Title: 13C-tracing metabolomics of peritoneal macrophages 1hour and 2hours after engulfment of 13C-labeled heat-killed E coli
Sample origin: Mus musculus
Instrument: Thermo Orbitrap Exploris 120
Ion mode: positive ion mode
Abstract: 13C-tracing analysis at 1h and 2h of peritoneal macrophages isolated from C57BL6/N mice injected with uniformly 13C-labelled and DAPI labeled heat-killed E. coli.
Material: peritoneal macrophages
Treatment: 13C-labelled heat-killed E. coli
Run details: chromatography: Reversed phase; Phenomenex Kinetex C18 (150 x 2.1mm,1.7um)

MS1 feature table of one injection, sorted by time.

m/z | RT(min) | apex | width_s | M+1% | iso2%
179.093 | 2.91 | 1.9e5 | 1 | - | -
770.510 | 2.91 | 1.6e5 | 17 | - | -
175.098 | 2.91 | 1.1e5 | 1 | - | -
143.959 | 2.91 | 7.6e4 | 67 | - | -
357.147 | 2.91 | 8.3e5 | 5 | 20 | 5
716.552 | 2.91 | 1.4e5 | 2 | 46 | -
415.106 | 2.91 | 9.8e4 | 4 | - | -
466.329 | 2.91 | 7.1e4 | 6 | - | -
506.881 | 2.91 | 7.0e4 | 2 | - | -
506.379 | 2.91 | 6.8e4 | 3 | - | -
508.857 | 2.91 | 4.5e4 | 2 | - | -
425.135 | 2.92 | 1.8e5 | 5 | 22 | -
112.520 | 2.92 | 1.1e5 | 2 | - | -
493.122 | 2.92 | 8.9e4 | 4 | - | -
525.060 | 2.92 | 6.1e4 | 6 | - | -
376.319 | 2.92 | 6.0e4 | 2 | - | -
354.337 | 2.92 | 4.8e4 | 1 | - | -
398.174 | 2.92 | 7.3e4 | 8 | - | -
85.040 | 2.92 | 4.5e4 | 27 | - | -
672.526 | 2.93 | 1.8e5 | 2 | 43 | -
484.366 | 2.93 | 1.0e5 | 2 | 44 | -
640.195 | 2.94 | 7.7e4 | 7 | 48 | -
628.500 | 2.94 | 3.1e5 | 2 | 30 | -
175.098 | 2.95 | 1.2e5 | 2 | - | -
154.097 | 2.95 | 8.5e4 | 6 | - | -
183.160 | 2.95 | 7.0e4 | 7 | - | -
209.103 | 2.95 | 5.4e4 | 15 | - | -
182.140 | 2.95 | 5.4e4 | 14 | - | -
584.474 | 2.96 | 3.8e5 | 2 | 33 | -
112.520 | 2.96 | 9.2e4 | 4 | - | -
110.522 | 2.96 | 6.5e4 | 4 | - | -
589.429 | 2.96 | 5.3e4 | 2 | - | -
88.112 | 2.96 | 6.5e5 | 39 | - | -
540.447 | 2.97 | 4.7e5 | 2 | 29 | 6
229.120 | 2.97 | 5.1e4 | 11 | - | -
99.056 | 2.97 | 1.1e6 | 4 | - | -
128.118 | 2.97 | 9.3e5 | 2 | 6 | -
87.092 | 2.97 | 7.8e5 | 1 | - | -
101.071 | 2.97 | 5.4e5 | 2 | - | -
163.098 | 2.97 | 4.5e5 | 9 | 8 | -
140.082 | 2.97 | 3.5e5 | 2 | - | -
101.035 | 2.97 | 3.0e5 | 2 | - | -
136.087 | 2.97 | 2.7e5 | 4 | - | -
161.082 | 2.97 | 2.1e5 | 8 | - | -
179.129 | 2.97 | 1.9e5 | 10 | - | -
457.329 | 2.97 | 1.5e5 | 2 | 32 | -
98.072 | 2.97 | 1.3e5 | 8 | - | -
774.544 | 2.97 | 1.0e5 | 17 | - | -
202.109 | 2.97 | 1.0e5 | 5 | - | -
545.403 | 2.97 | 9.7e4 | 2 | 30 | -
166.097 | 2.97 | 7.6e4 | 10 | - | -
160.074 | 2.97 | 6.0e4 | 7 | - | -
165.077 | 2.97 | 6.0e4 | 12 | - | -
108.056 | 2.97 | 5.0e4 | 10 | - | -
114.103 | 2.98 | 1.4e5 | 3 | - | -
115.050 | 2.98 | 1.1e5 | 2 | - | -
193.145 | 2.98 | 8.3e4 | 10 | - | -
114.074 | 2.98 | 6.0e4 | 4 | - | -
226.180 | 2.98 | 5.2e4 | 2 | - | -
96.056 | 2.98 | 4.8e4 | 10 | - | -
496.421 | 2.98 | 4.6e5 | 2 | 28 | -
501.376 | 2.98 | 1.7e5 | 2 | 26 | -
190.109 | 2.98 | 1.4e5 | 13 | - | -
176.093 | 2.98 | 8.5e4 | 14 | - | -
228.196 | 2.98 | 6.6e4 | 2 | - | -
726.544 | 2.99 | 8.5e4 | 22 | - | -
792.541 | 2.99 | 7.6e4 | 9 | - | -
244.191 | 2.99 | 4.9e4 | 2 | - | -
369.384 | 2.99 | 4.6e4 | 23 | - | -
806.569 | 2.99 | 6.7e4 | 4 | - | -
312.362 | 2.99 | 5.9e4 | 17 | - | -
555.384 | 2.99 | 5.4e4 | 5 | - | -
421.223 | 2.99 | 5.1e4 | 2 | - | -
531.408 | 3.00 | 7.6e5 | 4 | 33 | 6
452.395 | 3.00 | 4.9e5 | 2 | 26 | -
167.129 | 3.00 | 3.5e5 | 8 | - | -
457.350 | 3.00 | 3.3e5 | 2 | 21 | -
177.113 | 3.00 | 1.7e5 | 9 | - | -
208.156 | 3.00 | 1.2e5 | 10 | - | -
204.124 | 3.00 | 1.1e5 | 5 | - | -
85.395 | 3.00 | 9.2e4 | 20 | - | -
551.632 | 3.00 | 8.1e4 | 89 | - | -
191.129 | 3.00 | 7.8e4 | 6 | - | -
775.547 | 3.00 | 5.6e4 | 12 | - | -
207.160 | 3.00 | 4.5e4 | 7 | - | -
413.324 | 3.00 | 2.6e5 | 2 | 25 | -
391.342 | 3.00 | 8.6e4 | 2 | - | -
576.466 | 3.00 | 7.9e4 | 3 | - | -
408.368 | 3.01 | 3.3e5 | 2 | 25 | -
144.113 | 3.01 | 5.5e4 | 4 | - | -
134.071 | 3.01 | 4.9e4 | 23 | - | -
369.298 | 3.02 | 2.1e5 | 2 | 24 | -
364.342 | 3.02 | 2.0e5 | 2 | 24 | -
347.316 | 3.02 | 7.2e4 | 2 | - | -
670.511 | 3.02 | 5.3e4 | 2 | - | -
253.216 | 3.02 | 4.7e4 | 2 | - | -
393.206 | 3.03 | 2.8e5 | 2 | 21 | 14
579.427 | 3.03 | 5.2e4 | 2 | 57 | -
90.977 | 3.03 | 7.2e5 | 21 | - | -
415.188 | 3.03 | 1.8e5 | 2 | 21 | -
487.231 | 3.04 | 5.9e5 | 1 | 22 | -
790.536 | 3.04 | 5.9e5 | 23 | 46 | -
794.604 | 3.04 | 1.8e5 | 2 | 42 | -
778.536 | 3.04 | 1.4e5 | 2 | 39 | -
443.205 | 3.04 | 1.3e5 | 2 | - | -
465.249 | 3.04 | 9.8e4 | 2 | - | -
626.484 | 3.04 | 9.3e4 | 2 | - | -
844.619 | 3.04 | 9.1e4 | 2 | 45 | -
301.075 | 3.04 | 8.5e4 | 7 | - | -
834.600 | 3.04 | 7.1e4 | 4 | 56 | -
802.536 | 3.04 | 6.5e4 | 4 | - | -
465.319 | 3.04 | 5.1e4 | 2 | - | -
768.588 | 3.04 | 7.8e5 | 2 | 49 | 12
784.577 | 3.04 | 3.0e5 | 41 | 35 | -
742.573 | 3.04 | 2.9e5 | 3 | 44 | -
810.599 | 3.04 | 2.6e5 | 3 | 45 | -
140.068 | 3.04 | 2.5e5 | 3 | - | -
818.604 | 3.04 | 1.6e5 | 2 | 61 | 31
828.552 | 3.04 | 1.5e5 | 3 | - | -
89.395 | 3.04 | 1.2e5 | 2 | - | -
395.220 | 3.04 | 9.4e4 | 2 | - | -
860.614 | 3.04 | 9.1e4 | 2 | 51 | -
846.636 | 3.04 | 6.2e4 | 3 | - | -
110.522 | 3.05 | 5.9e4 | 4 | - | -
798.542 | 3.05 | 5.5e4 | 47 | 59 | -
192.124 | 3.05 | 2.0e5 | 8 | - | -
167.093 | 3.05 | 1.1e5 | 8 | - | -
582.458 | 3.05 | 1.0e5 | 2 | - | -
557.413 | 3.05 | 6.0e4 | 3 | 77 | -
576.555 | 3.06 | 5.4e4 | 6 | - | -
740.553 | 3.06 | 5.3e4 | 2 | - | -
184.986 | 3.06 | 8.6e5 | 4 | - | -
531.258 | 3.06 | 2.1e5 | 2 | 17 | -
863.629 | 3.06 | 1.4e5 | 4 | 35 | -
150.103 | 3.06 | 1.5e5 | 8 | - | -
429.319 | 3.06 | 8.2e4 | 2 | - | -
328.321 | 3.06 | 4.6e4 | 2 | - | -
884.608 | 3.07 | 2.1e5 | 3 | 58 | 17
696.526 | 3.07 | 8.0e4 | 2 | 56 | -
560.502 | 3.07 | 1.0e6 | 7 | 34 | 10
538.520 | 3.07 | 8.7e5 | 8 | 39 | 10
862.626 | 3.07 | 3.4e5 | 3 | - | -
520.509 | 3.07 | 1.9e5 | 7 | 40 | 12
776.560 | 3.07 | 1.5e5 | 36 | 53 | -
499.361 | 3.07 | 8.1e4 | 2 | - | -
535.400 | 3.07 | 8.1e4 | 2 | 63 | -
480.550 | 3.07 | 7.6e4 | 16 | - | -
125.090 | 3.08 | 1.1e5 | 6 | - | -
575.284 | 3.08 | 9.2e4 | 3 | 33 | -
406.329 | 3.08 | 7.2e4 | 3 | - | -
494.405 | 3.08 | 6.4e4 | 2 | - | -
473.345 | 3.08 | 6.4e4 | 2 | - | -
554.573 | 3.08 | 4.8e4 | 8 | - | -
513.387 | 3.08 | 6.7e4 | 3 | - | -
455.334 | 3.08 | 6.1e4 | 2 | - | -
450.379 | 3.08 | 5.2e4 | 2 | - | -
652.500 | 3.09 | 1.1e5 | 2 | 41 | -
146.980 | 3.09 | 8.3e5 | 55 | - | -
411.309 | 3.10 | 5.5e4 | 2 | - | -
491.374 | 3.10 | 5.1e4 | 2 | 57 | -
608.474 | 3.10 | 9.6e4 | 2 | 35 | -
126.103 | 3.11 | 9.1e5 | 2 | - | -
87.092 | 3.11 | 7.8e5 | 6 | - | -
153.114 | 3.11 | 6.6e5 | 10 | - | -
112.087 | 3.11 | 6.5e5 | 6 | - | -
111.092 | 3.11 | 5.8e5 | 6 | 6 | -
165.113 | 3.11 | 3.5e5 | 2 | - | -
138.103 | 3.11 | 3.0e5 | 2 | - | -
140.118 | 3.11 | 2.5e5 | 2 | - | -
99.092 | 3.11 | 2.2e5 | 4 | - | -
113.107 | 3.11 | 2.1e5 | 2 | - | -
194.140 | 3.11 | 1.9e5 | 2 | - | -
152.118 | 3.11 | 1.9e5 | 2 | - | -
181.145 | 3.11 | 1.8e5 | 2 | - | -
178.109 | 3.11 | 1.5e5 | 2 | - | -
131.082 | 3.11 | 1.4e5 | 6 | - | -
125.107 | 3.11 | 1.3e5 | 3 | - | -
196.156 | 3.11 | 1.0e5 | 2 | - | -
101.108 | 3.11 | 9.9e4 | 2 | - | -
142.134 | 3.11 | 8.2e4 | 3 | - | -
233.151 | 3.11 | 8.0e4 | 2 | - | -
619.310 | 3.11 | 7.4e4 | 3 | - | -
123.092 | 3.11 | 4.6e4 | 16 | - | -
564.447 | 3.12 | 8.2e4 | 2 | 32 | -
569.403 | 3.12 | 4.6e4 | 2 | - | -
371.163 | 3.12 | 6.0e5 | 5 | 19 | -
175.098 | 3.12 | 1.0e5 | 2 | - | -
429.121 | 3.12 | 6.6e4 | 6 | - | -
439.150 | 3.13 | 1.5e5 | 5 | 21 | -
525.376 | 3.13 | 8.4e4 | 2 | - | -
520.421 | 3.13 | 7.8e4 | 2 | - | -
412.189 | 3.13 | 5.8e4 | 11 | - | -
110.522 | 3.13 | 5.7e4 | 3 | - | -
507.138 | 3.13 | 6.2e4 | 6 | - | -
481.350 | 3.14 | 9.2e4 | 2 | - | -
806.568 | 3.14 | 1.2e5 | 5 | - | -
86.953 | 3.14 | 1.0e5 | 20 | - | -
476.395 | 3.14 | 8.8e4 | 2 | - | -
87.064 | 3.14 | 4.5e4 | 18 | - | -
407.436 | 3.15 | 1.5e5 | 6 | 28 | -
432.368 | 3.15 | 7.2e4 | 2 | - | -
80.037 | 3.15 | 1.3e5 | 8 | - | -
457.287 | 3.15 | 1.2e5 | 2 | - | -
437.324 | 3.15 | 1.2e5 | 2 | 26 | -
90.977 | 3.15 | 6.7e5 | 5 | - | -
479.269 | 3.15 | 7.9e4 | 2 | - | -
474.313 | 3.15 | 4.7e4 | 1 | - | -
806.567 | 3.16 | 1.1e5 | 1 | - | -
112.520 | 3.16 | 7.8e4 | 9 | - | -
179.129 | 3.17 | 1.6e5 | 6 | - | -
814.537 | 3.17 | 1.0e5 | 25 | - | -
813.522 | 3.17 | 8.6e4 | 24 | - | -
200.093 | 3.17 | 6.3e4 | 9 | - | -
209.103 | 3.17 | 4.8e4 | 5 | - | -
792.555 | 3.17 | 3.4e5 | 14 | 52 | -
792.589 | 3.18 | 5.8e4 | 14 | 41 | -
226.951 | 3.18 | 9.0e5 | 6 | - | -
90.977 | 3.18 | 7.0e5 | 3 | - | -
110.522 | 3.18 | 6.0e4 | 2 | - | -
628.195 | 3.19 | 5.8e5 | 2 | 52 | 35
633.151 | 3.19 | 1.4e5 | 2 | 52 | 39
598.489 | 3.19 | 5.1e4 | 2 | - | -
812.519 | 3.19 | 1.7e5 | 31 | - | -
645.466 | 3.19 | 4.7e4 | 1 | 69 | -
175.098 | 3.20 | 1.2e5 | 4 | - | -
202.109 | 3.20 | 1.1e5 | 5 | - | -
554.463 | 3.20 | 6.9e4 | 2 | - | -
176.106 | 3.20 | 5.5e4 | 6 | - | -
164.043 | 3.20 | 4.9e4 | 11 | - | -
204.088 | 3.21 | 4.7e4 | 3 | - | -
172.115 | 3.21 | 3.9e5 | 2 | 12 | -
471.105 | 3.21 | 1.6e5 | 3 | 23 | 54
188.093 | 3.21 | 9.4e4 | 5 | - | -
806.569 | 3.22 | 1.5e5 | 4 | - | -
161.082 | 3.23 | 1.9e5 | 5 | - | -
510.437 | 3.23 | 8.4e4 | 2 | - | -
229.120 | 3.23 | 4.5e4 | 5 | - | -
177.113 | 3.23 | 1.4e5 | 6 | - | -
180.124 | 3.23 | 1.3e5 | 4 | - | -
830.649 | 3.23 | 6.5e4 | 8 | - | -
579.427 | 3.23 | 6.3e4 | 2 | - | -
466.410 | 3.24 | 7.5e4 | 2 | - | -
614.179 | 3.24 | 7.3e4 | 9 | 37 | 35
67.799 | 3.24 | 7.4e4 | 9 | - | -
471.366 | 3.24 | 4.5e4 | 3 | - | -
88.112 | 3.24 | 6.8e5 | 13 | - | -
422.384 | 3.24 | 7.7e4 | 2 | - | -
815.540 | 3.24 | 5.4e4 | 20 | - | -
427.339 | 3.24 | 5.1e4 | 2 | - | -
175.098 | 3.25 | 1.3e5 | 2 | - | -
557.414 | 3.25 | 7.7e4 | 2 | 56 | -
693.455 | 3.26 | 4.7e4 | 2 | - | -
378.358 | 3.26 | 8.3e4 | 2 | - | -
535.400 | 3.27 | 8.0e4 | 2 | 50 | -
383.313 | 3.27 | 5.1e4 | 3 | - | -
284.295 | 3.28 | 1.0e6 | 2 | 19 | -
146.980 | 3.28 | 7.8e5 | 8 | - | -
103.956 | 3.29 | 4.6e4 | 12 | - | -
119.082 | 3.29 | 5.7e4 | 4 | - | -
99.055 | 3.29 | 1.2e6 | 2 | - | -
87.092 | 3.29 | 8.4e5 | 1 | 4 | -
101.108 | 3.29 | 1.2e5 | 1 | - | -
103.087 | 3.29 | 1.0e5 | 1 | - | -
202.109 | 3.29 | 9.5e4 | 2 | - | -
371.358 | 3.29 | 7.5e4 | 10 | - | -
513.387 | 3.29 | 6.6e4 | 3 | 63 | -
158.964 | 3.30 | 6.6e5 | 62 | - | -
90.977 | 3.30 | 9.4e5 | 6 | - | -
491.374 | 3.31 | 7.2e4 | 2 | 60 | -
310.310 | 3.31 | 5.1e5 | 2 | 22 | -
175.098 | 3.31 | 1.0e5 | 2 | - | -
99.056 | 3.33 | 1.0e6 | 1 | - | -
122.071 | 3.33 | 4.0e5 | 1 | - | -
123.079 | 3.33 | 3.5e5 | 1 | - | -
112.520 | 3.33 | 6.0e4 | 4 | - | -
121.064 | 3.33 | 5.8e4 | 4 | - | -
135.079 | 3.33 | 5.0e4 | 1 | - | -
128.118 | 3.33 | 1.1e6 | 1 | - | -
87.092 | 3.33 | 1.1e6 | 1 | - | -
97.076 | 3.33 | 1.1e6 | 1 | - | -
110.071 | 3.33 | 1.0e6 | 1 | - | -
112.087 | 3.33 | 9.5e5 | 1 | - | -
111.092 | 3.33 | 8.2e5 | 1 | - | -
101.071 | 3.33 | 7.4e5 | 1 | - | -
125.107 | 3.33 | 2.1e5 | 1 | - | -
98.071 | 3.33 | 1.7e5 | 1 | - | -
202.109 | 3.33 | 1.1e5 | 1 | - | -
139.123 | 3.33 | 5.3e4 | 8 | - | -
216.124 | 3.34 | 5.7e4 | 3 | - | -
90.977 | 3.34 | 9.6e5 | 4 | - | -
519.139 | 3.35 | 1.5e5 | 6 | - | -
557.095 | 3.35 | 8.4e4 | 6 | 49 | -
79.029 | 3.35 | 6.6e4 | 2 | - | -
541.121 | 3.35 | 5.1e5 | 5 | - | -
675.424 | 3.35 | 8.3e4 | 3 | - | -
99.055 | 3.36 | 1.1e6 | 1 | - | -
670.468 | 3.36 | 2.3e5 | 3 | 49 | -
543.117 | 3.36 | 1.4e5 | 5 | 37 | -
537.139 | 3.36 | 5.2e4 | 6 | - | -
86.097 | 3.36 | 4.5e4 | 6 | - | -
385.178 | 3.36 | 2.5e5 | 5 | 23 | -
453.166 | 3.36 | 8.1e4 | 5 | - | -
144.113 | 3.36 | 5.1e4 | 13 | - | -
542.121 | 3.37 | 1.9e5 | 6 | - | -
217.120 | 3.37 | 9.6e4 | 6 | - | -
229.120 | 3.37 | 6.9e4 | 6 | - | -
237.182 | 3.37 | 4.6e4 | 6 | - | -
163.098 | 3.37 | 8.4e5 | 2 | 9 | -
167.129 | 3.37 | 4.9e5 | 2 | 8 | -
165.113 | 3.37 | 4.8e5 | 3 | 9 | -
161.082 | 3.37 | 4.2e5 | 2 | 8 | -
179.093 | 3.37 | 3.4e5 | 1 | - | -
192.124 | 3.37 | 3.0e5 | 3 | - | -
179.129 | 3.37 | 2.8e5 | 3 | - | -
177.113 | 3.37 | 2.6e5 | 6 | - | -
175.098 | 3.37 | 2.5e5 | 2 | - | -
178.109 | 3.37 | 2.4e5 | 6 | - | -
181.145 | 3.37 | 2.3e5 | 3 | - | -
190.109 | 3.37 | 2.0e5 | 3 | - | -
206.140 | 3.37 | 1.9e5 | 6 | - | -
180.124 | 3.37 | 1.8e5 | 6 | - | -
202.109 | 3.37 | 1.8e5 | 3 | - | -
204.124 | 3.37 | 1.7e5 | 5 | - | -
208.156 | 3.37 | 1.7e5 | 3 | - | -
196.156 | 3.37 | 1.6e5 | 2 | - | -
166.097 | 3.37 | 1.5e5 | 1 | - | -
188.093 | 3.37 | 1.3e5 | 3 | - | -
176.093 | 3.37 | 1.3e5 | 6 | - | -
169.108 | 3.37 | 1.2e5 | 2 | - | -
166.134 | 3.37 | 1.2e5 | 6 | - | -
200.093 | 3.37 | 1.1e5 | 2 | - | -
170.092 | 3.37 | 1.1e5 | 2 | - | -
165.077 | 3.37 | 1.1e5 | 2 | - | -
152.082 | 3.37 | 1.1e5 | 2 | - | -
160.074 | 3.37 | 1.0e5 | 2 | - | -
189.113 | 3.37 | 1.0e5 | 2 | - | -
191.129 | 3.37 | 1.0e5 | 6 | - | -
233.151 | 3.37 | 9.5e4 | 8 | - | -
219.135 | 3.37 | 9.2e4 | 3 | - | -
216.124 | 3.37 | 9.0e4 | 2 | - | -
181.108 | 3.37 | 8.7e4 | 2 | - | -
231.135 | 3.37 | 8.5e4 | 3 | - | -
173.082 | 3.37 | 8.1e4 | 1 | - | -
221.151 | 3.37 | 7.8e4 | 3 | - | -
176.106 | 3.37 | 7.8e4 | 1 | - | -
210.171 | 3.37 | 7.6e4 | 3 | - | -
261.182 | 3.37 | 6.7e4 | 4 | - | -
182.140 | 3.37 | 6.5e4 | 8 | - | -
245.151 | 3.37 | 6.5e4 | 4 | - | -
564.197 | 3.37 | 6.2e4 | 5 | - | -
117.066 | 3.37 | 6.2e4 | 14 | - | -
206.104 | 3.37 | 6.1e4 | 5 | - | -
183.160 | 3.37 | 6.0e4 | 5 | - | -
214.109 | 3.37 | 5.9e4 | 4 | - | -
191.093 | 3.37 | 5.7e4 | 2 | - | -
232.156 | 3.37 | 5.2e4 | 11 | - | -
521.154 | 3.37 | 5.1e4 | 6 | - | -
174.090 | 3.37 | 5.1e4 | 2 | - | -
162.090 | 3.37 | 5.1e4 | 3 | - | -
187.098 | 3.37 | 5.0e4 | 2 | - | -
243.135 | 3.37 | 5.0e4 | 7 | - | -
168.150 | 3.37 | 4.8e4 | 8 | - | -
230.140 | 3.37 | 4.8e4 | 25 | - | -
220.119 | 3.37 | 4.8e4 | 3 | - | -
211.119 | 3.37 | 4.7e4 | 5 | - | -
218.104 | 3.37 | 4.7e4 | 4 | - | -
186.077 | 3.37 | 4.7e4 | 2 | - | -
215.104 | 3.37 | 4.6e4 | 8 | - | -
698.255 | 3.37 | 4.5e4 | 6 | - | -
112.087 | 3.38 | 1.2e6 | 2 | 5 | -
111.092 | 3.38 | 1.1e6 | 2 | 7 | 6
101.071 | 3.38 | 1.0e6 | 2 | - | -
153.114 | 3.38 | 1.0e6 | 3 | 7 | 4
123.079 | 3.38 | 7.6e5 | 1 | 5 | -
122.071 | 3.38 | 6.7e5 | 2 | - | -
151.098 | 3.38 | 6.6e5 | 3 | 7 | -
140.082 | 3.38 | 6.5e5 | 1 | - | -
138.103 | 3.38 | 5.8e5 | 2 | 5 | -
101.035 | 3.38 | 5.8e5 | 2 | - | -
136.087 | 3.38 | 5.7e5 | 1 | - | -
149.082 | 3.38 | 4.9e5 | 1 | 7 | -
140.118 | 3.38 | 4.1e5 | 2 | - | -
99.092 | 3.38 | 4.1e5 | 2 | - | -
95.061 | 3.38 | 3.6e5 | 1 | - | -
155.129 | 3.38 | 3.6e5 | 2 | - | -
113.108 | 3.38 | 3.2e5 | 2 | - | -
152.118 | 3.38 | 3.0e5 | 2 | - | -
169.145 | 3.38 | 3.0e5 | 2 | - | -
194.140 | 3.38 | 2.9e5 | 3 | - | -
129.066 | 3.38 | 2.7e5 | 1 | - | -
150.103 | 3.38 | 2.7e5 | 2 | - | -
98.071 | 3.38 | 2.5e5 | 2 | - | -
115.050 | 3.38 | 2.4e5 | 1 | - | -
114.103 | 3.38 | 2.4e5 | 2 | - | -
107.061 | 3.38 | 2.4e5 | 1 | - | -
131.082 | 3.38 | 2.3e5 | 2 | - | -
109.076 | 3.38 | 2.1e5 | 2 | - | -
125.107 | 3.38 | 2.0e5 | 2 | - | -
154.134 | 3.38 | 1.9e5 | 3 | - | -
74.060 | 3.38 | 1.8e5 | 3 | - | -
